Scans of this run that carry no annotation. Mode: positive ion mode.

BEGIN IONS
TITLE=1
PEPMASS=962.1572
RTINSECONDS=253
201.122 26
219.134 63
295.141 23
323.170 65
332.217 27
392.193 100
395.230 25
410.204 71
491.261 60
509.275 32
526.269 29
622.357 28
685.827 36
686.326 27
840.484 54
841.486 28
845.417 28
845.749 26
882.937 23
948.456 33
948.957 39
949.457 31
END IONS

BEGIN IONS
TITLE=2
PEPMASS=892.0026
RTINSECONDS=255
136.075 52
169.133 17
181.097 32
183.149 13
197.128 18
211.144 14
258.108 12
275.102 15
292.129 82
293.132 14
310.212 10
342.239 36
421.172 61
422.175 14
617.293 13
681.419 32
681.920 25
682.422 11
730.377 18
745.940 10
825.954 9
892.003 100
END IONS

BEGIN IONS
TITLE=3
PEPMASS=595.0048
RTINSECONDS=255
70.066 12
86.097 12
132.102 15
136.075 100
137.078 10
169.133 26
181.097 53
183.148 21
197.127 17
211.144 10
258.107 10
264.134 8
275.102 18
280.165 6
292.129 65
293.132 12
342.238 9
410.253 6
421.172 32
422.174 9
510.803 8
518.226 6
END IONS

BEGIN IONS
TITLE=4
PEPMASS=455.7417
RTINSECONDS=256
70.066 8
86.096 7
119.048 8
136.075 100
137.077 11
147.044 8
169.133 9
181.097 29
227.101 6
258.077 5
258.110 5
260.135 5
275.102 11
292.130 29
293.133 6
338.137 9
352.663 12
409.211 6
409.704 7
421.171 8
424.193 13
445.238 6
END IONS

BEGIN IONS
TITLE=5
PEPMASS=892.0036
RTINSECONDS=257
136.075 63
169.133 22
181.097 40
183.149 16
197.128 21
211.144 17
258.108 14
264.134 11
275.102 20
292.129 100
293.132 16
310.213 11
342.239 41
421.172 71
422.175 16
617.294 15
681.419 35
681.921 28
682.422 12
730.378 20
745.941 12
892.003 97
END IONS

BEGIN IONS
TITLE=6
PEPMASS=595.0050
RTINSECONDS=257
70.066 14
86.097 12
132.101 14
136.075 100
137.079 9
155.080 8
169.133 32
181.097 49
183.149 19
197.128 18
211.144 8
258.076 6
258.108 9
264.135 9
275.103 15
292.129 52
293.131 10
310.213 6
342.239 10
421.172 29
422.176 6
467.274 6
END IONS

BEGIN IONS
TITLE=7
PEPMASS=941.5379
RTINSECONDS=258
136.075 44
169.133 13
181.097 27
197.128 13
211.144 13
231.170 14
275.102 12
292.129 70
293.132 11
421.172 54
422.175 12
441.308 23
615.872 12
617.293 13
730.378 19
730.953 20
731.455 16
825.954 19
826.456 18
882.497 16
882.998 15
941.539 100
END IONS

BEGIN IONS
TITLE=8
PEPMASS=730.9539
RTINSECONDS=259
70.066 10
86.097 8
169.133 100
170.136 12
183.149 13
197.128 70
198.131 9
211.144 15
231.170 21
310.212 18
367.235 10
441.308 12
510.804 26
511.305 18
559.330 31
559.831 21
615.873 33
616.373 27
616.875 10
672.414 17
672.916 16
730.954 40
END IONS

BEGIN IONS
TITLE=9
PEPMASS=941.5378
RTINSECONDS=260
136.075 44
169.133 13
181.097 27
197.128 13
211.143 13
231.170 15
275.102 12
292.129 68
293.132 11
421.172 52
422.175 12
441.307 22
615.871 12
617.293 13
730.378 18
730.954 19
731.455 16
825.954 19
826.456 18
882.496 15
882.998 15
941.538 100
END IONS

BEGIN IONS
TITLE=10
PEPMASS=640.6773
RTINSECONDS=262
86.097 4
119.049 6
136.075 100
137.080 9
147.044 8
169.133 8
181.097 30
182.100 4
197.129 4
230.113 4
231.171 3
258.076 5
258.110 4
264.135 4
275.104 7
292.129 17
293.132 4
421.175 5
484.248 5
525.928 4
595.320 5
612.333 4
END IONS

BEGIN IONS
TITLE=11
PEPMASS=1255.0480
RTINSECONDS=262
136.076 9
181.097 7
231.169 6
292.129 26
421.172 26
422.174 5
441.307 15
617.293 8
730.378 11
730.955 10
731.456 7
825.953 11
826.456 9
882.495 9
882.995 8
941.037 92
941.537 100
942.039 51
942.539 23
943.041 8
1151.699 10
1152.700 5
END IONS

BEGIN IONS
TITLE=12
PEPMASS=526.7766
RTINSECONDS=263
72.082 7
120.081 100
121.084 9
141.102 10
166.086 42
169.097 20
199.107 25
217.133 51
218.136 8
219.149 44
227.102 59
245.128 43
246.132 7
247.144 31
265.155 10
316.165 14
318.181 14
326.171 17
374.171 12
415.234 10
471.224 18
491.254 7
END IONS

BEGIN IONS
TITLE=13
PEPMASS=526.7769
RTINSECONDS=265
70.066 7
72.082 7
120.080 100
121.084 10
141.102 10
166.086 32
169.097 19
199.107 23
217.133 47
218.136 7
219.149 38
227.102 49
228.105 7
245.128 35
247.144 27
265.154 7
316.165 12
318.180 12
326.171 12
374.171 10
415.234 8
471.224 13
END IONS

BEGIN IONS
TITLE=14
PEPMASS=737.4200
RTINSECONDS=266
70.066 10
110.072 12
171.076 9
183.149 68
184.152 9
189.087 14
211.144 59
217.082 38
245.186 20
251.150 12
316.150 13
342.239 100
343.242 21
461.288 9
461.736 13
559.237 10
566.804 12
567.306 9
607.321 9
615.330 22
615.832 17
672.321 13
END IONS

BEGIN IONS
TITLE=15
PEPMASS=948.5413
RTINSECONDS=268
136.076 36
169.133 17
181.097 18
197.128 17
211.144 18
231.170 19
279.134 31
292.129 88
293.132 13
307.129 36
310.213 12
435.188 48
436.175 24
441.307 34
615.871 17
616.373 12
730.953 27
731.456 24
745.383 14
833.458 18
890.002 15
948.541 100
END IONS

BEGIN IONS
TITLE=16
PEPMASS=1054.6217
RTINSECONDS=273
136.075 17
199.180 13
227.175 24
258.108 11
292.129 25
390.239 13
407.265 8
421.172 24
441.308 21
518.298 17
534.257 13
619.346 10
647.341 47
648.344 18
730.954 9
843.462 10
939.040 13
939.540 13
956.548 13
995.581 10
996.083 11
1054.622 100
END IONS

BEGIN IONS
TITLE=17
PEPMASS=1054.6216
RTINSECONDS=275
136.075 21
199.180 17
211.144 10
227.175 31
258.109 15
292.129 34
390.239 16
407.266 11
421.172 31
441.308 28
518.298 23
534.256 17
619.346 12
647.341 60
648.343 21
843.462 11
939.039 13
939.540 14
956.546 14
995.581 11
996.082 11
1054.621 100
END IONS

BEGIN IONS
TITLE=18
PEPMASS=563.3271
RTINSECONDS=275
70.066 12
86.096 16
110.071 12
132.102 16
183.149 16
187.109 5
187.144 100
188.144 9
189.088 8
211.145 8
215.139 21
217.082 10
223.156 6
244.092 4
245.186 8
251.150 5
316.149 6
342.242 5
344.136 5
431.212 4
466.240 4
559.231 5
END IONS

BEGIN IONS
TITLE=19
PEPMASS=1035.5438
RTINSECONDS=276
120.081 19
159.112 10
187.107 10
212.139 11
295.140 11
296.161 10
323.171 38
392.193 56
393.195 13
395.229 15
410.204 32
491.262 32
509.272 11
526.271 18
543.315 15
640.367 100
641.370 36
673.337 15
809.381 12
922.463 15
942.825 12
943.158 11
END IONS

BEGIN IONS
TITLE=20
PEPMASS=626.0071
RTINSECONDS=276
159.091 4
183.149 4
188.070 11
189.080 2
205.097 6
211.144 3
217.082 3
292.130 5
476.999 2
477.988 3
478.991 3
540.008 5
541.007 8
558.016 2
559.017 3
622.029 18
623.032 100
624.035 18
END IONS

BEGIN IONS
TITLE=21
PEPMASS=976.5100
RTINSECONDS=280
136.076 71
217.133 77
235.144 100
245.128 54
263.139 57
340.162 48
360.193 23
453.246 25
475.223 39
700.361 32
700.862 28
709.702 34
710.037 45
710.371 31
756.902 29
757.404 22
816.437 21
888.468 21
910.724 29
910.977 34
911.226 26
911.476 21
END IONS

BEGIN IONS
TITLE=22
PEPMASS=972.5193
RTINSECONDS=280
136.075 77
217.133 76
226.118 26
227.103 37
235.144 100
245.128 58
263.139 60
326.172 26
340.162 52
360.193 24
453.246 32
475.224 57
583.325 33
638.350 34
700.361 33
700.861 24
709.701 30
710.037 33
756.902 33
757.404 24
887.967 27
888.468 27
END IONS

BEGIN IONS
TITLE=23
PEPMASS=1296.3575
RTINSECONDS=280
227.102 29
235.144 10
249.126 9
263.139 10
326.171 30
455.266 12
475.222 100
476.225 26
583.324 41
584.326 16
603.282 9
638.351 15
887.970 21
888.470 19
888.971 10
1032.610 9
1056.066 18
1056.565 21
1057.068 14
1057.545 36
1058.545 18
1296.354 17
END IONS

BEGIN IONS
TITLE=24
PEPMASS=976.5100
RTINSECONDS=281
136.075 77
217.133 73
226.118 23
227.103 24
235.144 100
245.128 53
263.140 48
340.161 51
360.191 25
453.246 23
475.223 34
578.295 20
700.361 33
700.862 27
709.702 31
710.034 45
710.369 29
756.903 26
757.402 23
910.724 23
910.975 31
911.226 24
END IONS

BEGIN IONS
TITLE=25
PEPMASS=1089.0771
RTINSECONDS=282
120.080 18
187.143 23
212.140 12
215.139 10
226.118 10
295.141 10
296.161 11
323.171 39
382.206 9
392.193 55
393.196 12
395.229 18
410.203 40
491.262 40
492.264 11
509.272 14
526.270 19
543.313 13
640.367 100
641.369 31
673.338 12
840.481 9
END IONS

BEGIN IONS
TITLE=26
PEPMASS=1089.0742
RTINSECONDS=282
120.081 23
187.144 24
212.140 14
226.118 14
295.139 16
296.159 13
323.172 51
367.234 12
382.209 12
392.194 74
393.195 18
395.229 19
410.203 42
491.261 42
492.264 15
509.272 16
526.271 23
543.313 12
640.367 100
641.369 33
673.337 18
840.482 18
END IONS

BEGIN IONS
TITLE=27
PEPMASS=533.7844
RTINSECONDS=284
70.066 5
120.080 100
121.084 9
141.101 6
169.097 15
180.102 55
181.104 8
199.108 19
217.133 36
219.148 32
227.102 39
228.105 5
245.128 28
246.131 5
247.144 22
279.171 7
316.165 8
318.180 9
326.172 15
374.173 7
415.235 5
471.226 11
END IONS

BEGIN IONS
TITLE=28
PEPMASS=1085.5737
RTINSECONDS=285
120.080 24
187.144 17
212.139 17
219.134 22
295.141 20
296.159 19
323.171 66
332.218 17
392.193 100
393.194 19
395.228 23
410.203 68
491.262 63
509.274 27
526.270 28
622.358 17
640.366 68
641.371 21
673.340 25
840.483 41
841.484 21
942.823 19
END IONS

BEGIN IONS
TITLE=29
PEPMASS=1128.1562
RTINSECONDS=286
211.144 12
233.165 19
261.159 60
292.129 14
340.162 15
374.244 51
375.247 11
405.214 14
421.172 17
441.308 31
509.313 12
537.306 17
601.335 71
602.338 41
603.343 15
665.365 17
794.409 46
795.413 21
827.963 17
828.464 12
1032.609 12
1128.157 100
END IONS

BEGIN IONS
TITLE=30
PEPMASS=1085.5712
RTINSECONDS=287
120.081 36
212.139 18
219.132 31
295.141 21
323.172 74
332.219 18
382.208 17
392.193 100
393.196 21
395.229 25
410.205 66
491.262 56
492.263 17
509.270 23
526.270 24
622.355 27
640.367 46
673.336 28
840.482 49
841.485 21
922.463 18
942.819 18
END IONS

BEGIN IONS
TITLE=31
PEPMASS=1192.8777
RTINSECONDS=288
105.066 11
199.071 7
216.097 56
285.119 22
303.129 29
323.172 21
392.193 14
395.229 8
398.203 15
410.206 17
416.215 8
491.261 15
499.252 9
509.273 10
517.265 10
526.272 8
543.315 12
640.367 100
641.370 38
642.374 8
673.339 8
787.434 8
END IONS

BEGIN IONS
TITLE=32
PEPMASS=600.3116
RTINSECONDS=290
120.081 100
121.084 12
166.086 17
169.096 10
199.106 6
217.136 12
219.150 12
227.103 25
245.126 10
247.143 9
295.147 6
298.175 6
313.158 10
316.165 7
318.184 5
326.172 10
374.175 7
464.283 10
471.229 9
538.245 12
556.259 11
570.290 5
END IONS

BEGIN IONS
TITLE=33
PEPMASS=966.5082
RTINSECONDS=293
136.075 47
217.133 54
226.119 52
227.102 70
235.144 55
245.128 54
263.139 56
326.172 53
337.223 40
340.163 100
360.192 36
365.218 45
428.214 34
453.246 46
475.222 88
583.326 54
609.340 41
709.705 32
710.037 36
710.369 32
860.782 32
871.470 30
END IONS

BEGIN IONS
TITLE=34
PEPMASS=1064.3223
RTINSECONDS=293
227.102 75
230.114 21
249.126 25
299.136 23
326.170 47
340.162 39
412.218 21
430.230 21
453.246 38
455.264 28
475.222 100
476.226 33
529.298 31
583.324 98
584.326 38
609.337 20
638.356 37
692.363 25
1032.612 39
1033.615 24
1057.540 44
1058.546 28
END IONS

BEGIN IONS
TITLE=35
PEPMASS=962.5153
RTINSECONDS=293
199.108 26
217.133 45
226.118 44
227.102 72
235.144 33
245.128 37
249.126 28
263.139 36
326.172 50
337.223 34
340.162 100
360.193 28
365.219 36
453.246 48
455.262 28
475.223 92
540.266 28
583.325 62
584.329 27
609.339 32
638.350 32
871.469 33
END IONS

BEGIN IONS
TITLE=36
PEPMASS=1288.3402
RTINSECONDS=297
217.133 19
227.103 41
235.144 13
245.129 26
263.138 27
326.172 39
340.159 14
360.192 26
365.219 19
455.266 14
457.267 24
475.223 100
476.225 22
507.259 16
583.326 37
584.330 13
638.347 12
640.363 20
1057.541 24
1058.547 15
1200.625 14
1288.336 25
END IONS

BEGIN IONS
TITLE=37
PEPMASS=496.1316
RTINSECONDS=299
105.034 33
107.049 100
152.984 10
160.990 16
179.002 13
197.013 14
201.009 8
215.022 11
263.023 11
265.036 9
285.043 11
287.023 10
303.018 22
305.032 25
307.052 10
321.028 35
323.041 41
324.049 9
325.060 24
343.070 17
411.074 18
429.089 22
END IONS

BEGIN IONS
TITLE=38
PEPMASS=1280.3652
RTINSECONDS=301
227.103 43
263.140 19
296.197 15
308.196 14
326.171 45
340.161 24
409.243 16
455.266 23
475.223 52
476.228 16
489.239 91
490.240 21
583.324 100
584.326 33
638.352 33
867.966 17
868.467 16
871.474 16
1032.613 26
1057.539 16
1071.556 29
1072.558 20
END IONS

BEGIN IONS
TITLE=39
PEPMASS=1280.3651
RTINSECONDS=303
227.102 45
245.129 16
263.143 19
308.198 17
326.171 51
340.163 28
409.243 16
455.263 30
475.221 57
476.224 17
489.237 78
490.240 20
583.324 100
584.327 33
638.350 31
867.966 18
871.474 21
1032.607 30
1033.610 20
1071.555 26
1072.556 22
1278.716 19
END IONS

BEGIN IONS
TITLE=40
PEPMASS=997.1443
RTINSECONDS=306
120.081 43
129.102 40
159.112 22
216.099 22
217.133 31
226.120 28
295.141 26
323.171 66
326.170 32
328.166 21
392.193 79
393.196 23
395.232 33
410.204 48
471.292 28
491.263 34
526.272 25
543.313 21
640.367 100
641.367 33
904.147 27
904.483 27
END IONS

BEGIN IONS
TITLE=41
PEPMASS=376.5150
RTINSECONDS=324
107.051 9
123.008 5
130.998 3
147.043 4
153.014 5
165.018 100
166.020 4
183.025 6
273.075 15
285.076 13
END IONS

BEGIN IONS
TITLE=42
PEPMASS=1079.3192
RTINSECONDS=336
105.034 5
107.049 2
213.091 1
231.064 1
249.075 2
267.086 6
268.089 1
289.067 1
335.073 1
429.087 2
534.149 4
539.119 2
551.153 16
552.153 4
645.195 14
646.197 4
647.203 1
689.184 1
707.197 12
708.199 4
973.274 1
1079.316 100
END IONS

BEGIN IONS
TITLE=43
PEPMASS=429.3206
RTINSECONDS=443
165.090 100
166.092 16
311.301 5
355.218 6
429.317 73
END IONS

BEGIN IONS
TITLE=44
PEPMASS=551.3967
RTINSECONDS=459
81.072 5
95.084 4
109.102 5
112.029 4
131.001 27
149.011 21
167.023 6
197.119 49
206.124 26
223.049 4
243.142 26
263.235 8
264.240 3
319.195 37
320.199 7
337.205 72
337.273 8
338.210 16
374.258 100
374.760 65
375.260 13
393.232 8
END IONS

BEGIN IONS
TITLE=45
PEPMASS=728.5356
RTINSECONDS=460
197.118 7
206.124 5
243.143 6
319.194 2
337.204 6
374.258 56
374.760 22
375.261 7
377.266 100
378.269 15
END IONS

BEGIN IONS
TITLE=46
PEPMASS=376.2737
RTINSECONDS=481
111.114 4
112.028 39
112.992 4
131.001 44
135.115 10
149.011 19
167.022 5
223.049 30
224.050 4
244.152 12
247.237 4
265.250 7
321.209 42
322.216 4
339.221 100
340.223 17
341.226 9
357.235 18
END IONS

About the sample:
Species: Mus musculus
Mass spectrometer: impact
Study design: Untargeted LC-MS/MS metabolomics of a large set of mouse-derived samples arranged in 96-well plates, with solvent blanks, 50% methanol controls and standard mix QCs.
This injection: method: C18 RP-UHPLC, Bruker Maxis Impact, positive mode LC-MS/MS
